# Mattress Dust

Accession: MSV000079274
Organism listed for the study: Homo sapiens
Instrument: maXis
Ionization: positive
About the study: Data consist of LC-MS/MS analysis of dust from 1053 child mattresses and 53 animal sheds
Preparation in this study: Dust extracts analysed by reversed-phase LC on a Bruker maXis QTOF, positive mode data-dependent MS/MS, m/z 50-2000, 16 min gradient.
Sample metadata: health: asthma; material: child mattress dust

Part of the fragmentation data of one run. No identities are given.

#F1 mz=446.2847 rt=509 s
{177.113, 15} {283.262, 25} {377.209, 11} {444.331, 18} {446.285, 100}

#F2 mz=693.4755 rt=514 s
{133.089, 1} {693.476, 100}

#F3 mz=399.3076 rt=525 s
{310.311, 5} {341.267, 10} {399.307, 100}

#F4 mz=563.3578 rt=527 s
{133.086, 5} {177.110, 8} {221.141, 4} {333.194, 6} {427.207, 8} {561.397, 67} {563.358, 100}

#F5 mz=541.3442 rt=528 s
{133.085, 6} {144.078, 4} {166.091, 3} {188.103, 3} {289.159, 5} {340.321, 7} {377.215, 5} {538.842, 3} {541.345, 100}

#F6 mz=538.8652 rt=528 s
{133.086, 100} {144.076, 34} {166.087, 50} {177.114, 48} {188.102, 32} {222.139, 35} {333.192, 50} {340.318, 54} {375.197, 33} {377.214, 48} {419.222, 40}

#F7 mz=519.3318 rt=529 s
{133.086, 3} {144.078, 4} {162.992, 5} {166.090, 3} {177.110, 3} {181.000, 4} {333.187, 3} {359.206, 7} {481.259, 3} {516.323, 3} {516.821, 4} {517.371, 25} {519.330, 100}

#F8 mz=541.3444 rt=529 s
{177.109, 5} {283.261, 9} {340.322, 6} {341.327, 6} {377.212, 6} {541.344, 100}

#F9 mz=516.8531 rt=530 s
{133.088, 64} {144.076, 64} {166.091, 53} {177.112, 100} {333.183, 39} {377.214, 65} {481.253, 30}

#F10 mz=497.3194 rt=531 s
{133.086, 6} {144.080, 5} {166.090, 3} {177.112, 2} {289.163, 4} {333.187, 6} {377.218, 4} {427.206, 4} {494.809, 2} {497.317, 100}

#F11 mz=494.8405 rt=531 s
{133.088, 100} {144.075, 65} {166.088, 33} {177.110, 74} {188.102, 74} {333.185, 49} {377.214, 60} {427.208, 47} {481.255, 46}

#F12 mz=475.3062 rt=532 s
{133.089, 5} {144.078, 2} {177.111, 2} {221.136, 3} {282.278, 4} {289.160, 4} {311.298, 3} {313.185, 3} {333.189, 4} {357.211, 3} {375.203, 3} {377.209, 3} {421.239, 4} {472.301, 5} {472.792, 6} {473.342, 16} {475.306, 100}

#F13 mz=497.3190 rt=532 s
{144.078, 5} {166.091, 5} {177.111, 4} {217.109, 5} {377.213, 6} {421.248, 4} {427.213, 6} {494.314, 5} {497.319, 100}

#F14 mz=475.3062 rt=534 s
{133.084, 7} {144.079, 10} {282.281, 8} {473.345, 15} {475.304, 100}

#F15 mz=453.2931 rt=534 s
{217.104, 7} {437.239, 6} {450.280, 5} {450.783, 5} {451.791, 5} {453.293, 100}

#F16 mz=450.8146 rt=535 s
{133.082, 9} {144.072, 13} {177.110, 23} {277.097, 11} {333.186, 17} {369.297, 100} {370.301, 31} {377.214, 10} {419.221, 10}

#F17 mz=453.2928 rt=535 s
{133.085, 8} {333.191, 7} {377.217, 9} {450.281, 6} {453.291, 100}

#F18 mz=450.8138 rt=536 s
{369.297, 100} {370.297, 20} {377.213, 3}

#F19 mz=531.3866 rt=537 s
{471.235, 4} {531.386, 100}

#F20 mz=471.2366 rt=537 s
{142.940, 16} {177.114, 4} {333.195, 3} {347.253, 4} {391.278, 7} {471.236, 100}

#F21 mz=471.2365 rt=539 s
{142.940, 11} {391.276, 5} {392.277, 5} {471.235, 100}

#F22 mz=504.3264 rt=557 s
{133.088, 8} {166.094, 5} {177.113, 8} {289.164, 4} {333.194, 4} {377.216, 6} {501.323, 5} {501.362, 5} {502.384, 6} {504.326, 100}

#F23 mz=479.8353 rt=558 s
{133.088, 96} {144.077, 100} {177.113, 74} {333.190, 67} {377.220, 44}

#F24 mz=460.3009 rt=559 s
{324.326, 47} {325.331, 10} {377.211, 10} {460.302, 100}

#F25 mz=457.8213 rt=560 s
{133.087, 34} {166.097, 26} {324.326, 100} {333.185, 36} {435.279, 24}

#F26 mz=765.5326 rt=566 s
{765.532, 100}

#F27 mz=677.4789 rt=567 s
{283.265, 4} {677.481, 100}

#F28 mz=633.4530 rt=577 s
{632.059, 9} {632.387, 12} {632.729, 8} {633.079, 5} {633.452, 100}

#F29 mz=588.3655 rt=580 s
{133.087, 26} {166.088, 14} {177.113, 35} {221.142, 18} {333.187, 24} {375.206, 17} {377.221, 21} {421.246, 16} {588.365, 100}

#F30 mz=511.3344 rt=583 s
{133.087, 7} {144.079, 6} {175.097, 6} {333.188, 5} {377.209, 5} {508.334, 5} {511.333, 100}

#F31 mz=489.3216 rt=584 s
{377.215, 6} {486.305, 5} {487.354, 5} {489.322, 100}

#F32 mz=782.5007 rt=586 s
{133.086, 4} {144.078, 10} {166.091, 7} {177.113, 7} {265.167, 5} {333.187, 4} {377.212, 3} {421.235, 5} {441.314, 3} {499.362, 3} {782.500, 100}

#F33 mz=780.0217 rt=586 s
{133.087, 65} {144.077, 100} {166.090, 75} {177.113, 44} {188.105, 37} {210.114, 41} {221.140, 20} {232.129, 16} {254.143, 15} {313.310, 17} {333.187, 33} {375.197, 16} {377.211, 16} {421.241, 18}

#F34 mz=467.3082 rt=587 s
{133.088, 7} {177.112, 9} {377.212, 8} {467.307, 100}

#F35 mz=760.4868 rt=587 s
{133.086, 6} {144.078, 10} {166.089, 6} {177.113, 7} {188.103, 3} {210.112, 2} {333.183, 3} {334.185, 2} {377.214, 3} {419.216, 2} {421.236, 4} {760.485, 100}

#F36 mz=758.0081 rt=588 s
{117.091, 20} {133.088, 100} {144.078, 85} {166.090, 41} {177.112, 60} {188.102, 40} {210.115, 20} {221.141, 52} {232.129, 24} {265.163, 26} {311.291, 24} {333.189, 36} {357.333, 20} {375.204, 20} {377.211, 44} {419.221, 19} {421.239, 24} {485.340, 31} {543.380, 20} {701.378, 19}

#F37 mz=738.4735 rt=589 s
{133.086, 4} {144.077, 3} {166.091, 3} {177.114, 5} {210.116, 2} {221.138, 2} {333.191, 3} {377.213, 3} {421.239, 2} {441.323, 1} {487.328, 1} {523.277, 1} {735.534, 2} {735.969, 1} {736.475, 1} {738.474, 100}

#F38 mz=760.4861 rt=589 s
{133.087, 5} {144.078, 10} {166.091, 5} {177.113, 5} {188.103, 3} {221.141, 3} {311.294, 3} {333.181, 5} {760.489, 100}

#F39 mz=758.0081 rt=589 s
{133.086, 78} {144.079, 87} {166.087, 55} {177.113, 100} {188.103, 64} {333.190, 60} {471.329, 40}

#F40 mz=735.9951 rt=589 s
{131.071, 21} {133.087, 100} {144.076, 62} {166.090, 65} {177.111, 89} {178.114, 19} {188.103, 47} {199.123, 20} {221.137, 63} {232.124, 30} {311.291, 26} {333.187, 25} {377.216, 77} {421.245, 29} {441.320, 27} {734.107, 24}

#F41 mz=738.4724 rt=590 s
{133.088, 6} {144.076, 6} {166.090, 4} {175.101, 2} {177.112, 6} {188.104, 3} {232.128, 3} {333.188, 5} {422.242, 2} {455.332, 2} {735.521, 10} {736.523, 6} {738.472, 100}

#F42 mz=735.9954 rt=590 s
{133.088, 100} {144.076, 93} {166.090, 43} {177.112, 68} {188.103, 54} {210.116, 30} {232.131, 25} {283.173, 24} {333.189, 24} {377.213, 47} {421.230, 23} {485.342, 23}

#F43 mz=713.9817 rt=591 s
{124.081, 20} {133.086, 59} {134.091, 14} {144.076, 37} {157.082, 16} {166.090, 49} {177.113, 100} {178.116, 15} {188.103, 38} {210.115, 21} {221.139, 57} {265.169, 19} {289.161, 25} {311.294, 18} {313.309, 16} {333.190, 33} {377.218, 38} {419.222, 17} {421.237, 34} {481.270, 21} {485.346, 14} {595.337, 18} {657.379, 21} {701.394, 21}

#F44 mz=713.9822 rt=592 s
{117.094, 26} {133.088, 100} {144.076, 71} {166.093, 92} {177.113, 98} {188.103, 59} {210.114, 33} {221.136, 42} {331.176, 33} {357.328, 31} {375.194, 41} {377.218, 33} {419.218, 28} {421.237, 29} {485.339, 39} {701.396, 27}

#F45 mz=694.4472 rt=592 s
{133.086, 2} {144.077, 5} {166.090, 3} {177.112, 4} {178.122, 2} {188.102, 3} {199.091, 1} {210.116, 1} {221.139, 2} {232.129, 2} {265.164, 2} {311.298, 1} {413.288, 1} {421.243, 2} {422.245, 1} {427.301, 1} {441.321, 1} {499.359, 2} {639.365, 1} {691.495, 15} {691.778, 2} {692.499, 10} {694.446, 100}

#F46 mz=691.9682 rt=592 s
{117.092, 34} {133.087, 98} {144.076, 89} {155.097, 23} {166.091, 53} {175.100, 22} {177.113, 100} {188.103, 24} {210.117, 43} {221.140, 23} {232.126, 25} {311.289, 26} {333.185, 40} {375.198, 23} {377.210, 88} {419.222, 30} {421.236, 26} {471.324, 20} {472.332, 21} {485.350, 21} {613.320, 24} {643.969, 23} {690.091, 28} {690.426, 21}

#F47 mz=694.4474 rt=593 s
{133.086, 3} {134.088, 2} {144.077, 4} {166.091, 5} {177.113, 4} {188.101, 3} {221.139, 4} {232.129, 1} {289.162, 1} {333.191, 2} {334.188, 1} {376.201, 1} {377.215, 3} {378.208, 1} {421.244, 2} {435.219, 1} {691.495, 26} {691.927, 1} {692.496, 16} {694.446, 100}

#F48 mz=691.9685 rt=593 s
{97.102, 19} {122.060, 20} {133.086, 93} {144.077, 61} {166.090, 57} {175.097, 29} {177.113, 100} {178.115, 20} {188.103, 26} {210.115, 17} {232.127, 38} {265.167, 18} {289.162, 35} {311.289, 19} {322.234, 18} {333.186, 33} {344.258, 19} {377.215, 44} {393.215, 17} {413.284, 19} {419.223, 27} {420.235, 20} {421.241, 26} {441.312, 18} {471.335, 17} {485.341, 17} {529.375, 17} {690.418, 73}

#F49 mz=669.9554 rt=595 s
{133.088, 99} {144.077, 86} {146.091, 21} {155.098, 20} {166.089, 48} {177.112, 100} {188.103, 51} {210.116, 24} {221.138, 41} {265.162, 19} {283.176, 17} {287.147, 19} {289.171, 29} {311.290, 43} {322.232, 20} {333.191, 30} {375.196, 33} {377.213, 90} {413.285, 22} {419.232, 29} {421.239, 33} {455.337, 18} {457.319, 17} {463.251, 19} {529.360, 33} {595.331, 17} {657.358, 21}

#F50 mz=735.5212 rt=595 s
{694.439, 2} {735.520, 100}

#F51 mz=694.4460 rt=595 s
{650.416, 7} {691.495, 94} {692.499, 74} {694.447, 100}
